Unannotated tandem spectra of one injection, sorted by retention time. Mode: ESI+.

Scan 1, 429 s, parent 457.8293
449.309 999
446.831 831
449.810 597
447.333 530
455.344 392
447.833 390
455.848 284
351.197 268
340.208 242
133.086 191

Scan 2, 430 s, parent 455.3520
446.833 999
447.335 696
449.309 487
447.829 308
449.813 267
340.202 151
351.203 126
333.182 96
450.315 96
133.087 88

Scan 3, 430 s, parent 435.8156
427.293 999
427.796 487
435.809 448
329.186 355
424.815 317
425.317 227
428.301 208
210.114 170
329.685 144
340.213 144

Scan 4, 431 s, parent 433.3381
427.297 999
424.819 574
425.320 436
427.799 275
326.707 137
425.815 132
133.085 124
329.185 115
232.124 95
330.236 91

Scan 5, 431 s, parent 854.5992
854.593 999
850.641 215
851.642 168
171.138 72
851.561 59
327.759 53
227.140 51
493.763 47
655.424 43
843.037 43

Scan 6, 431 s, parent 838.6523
173.154 999
115.112 449
233.173 342
117.092 320
175.136 320
289.243 286
231.199 224
235.184 224
176.135 191
197.083 191

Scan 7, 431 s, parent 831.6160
173.153 999
289.237 608
233.176 559
115.110 447
356.783 391
830.041 377
175.131 349
299.236 321
298.741 294
829.005 286

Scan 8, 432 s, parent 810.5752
807.630 999
806.603 725
117.090 612
790.570 564
119.093 435
768.824 435
364.429 403
265.170 387
171.137 370
240.090 370

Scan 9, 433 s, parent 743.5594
743.550 999
177.113 685
133.085 500
285.280 435
329.301 314
283.262 253
309.191 232
265.161 203
221.137 200
241.249 157

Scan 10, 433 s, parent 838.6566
231.195 999
117.090 933
173.153 875
233.177 809
115.111 780
429.280 685
175.131 542
620.447 371
291.213 352
159.136 343

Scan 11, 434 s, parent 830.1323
830.125 999
173.153 678
231.196 302
115.112 254
227.200 243
171.137 221
117.091 214
175.136 199
827.043 166
714.054 159

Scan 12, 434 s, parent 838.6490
838.638 999
173.154 189
115.112 159
117.091 136
231.196 97
115.076 66
289.238 66
735.497 62
174.152 59
272.695 48

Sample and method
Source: Homo sapiens
Acquired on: maXis
Sample: material: skin swab
Dataset: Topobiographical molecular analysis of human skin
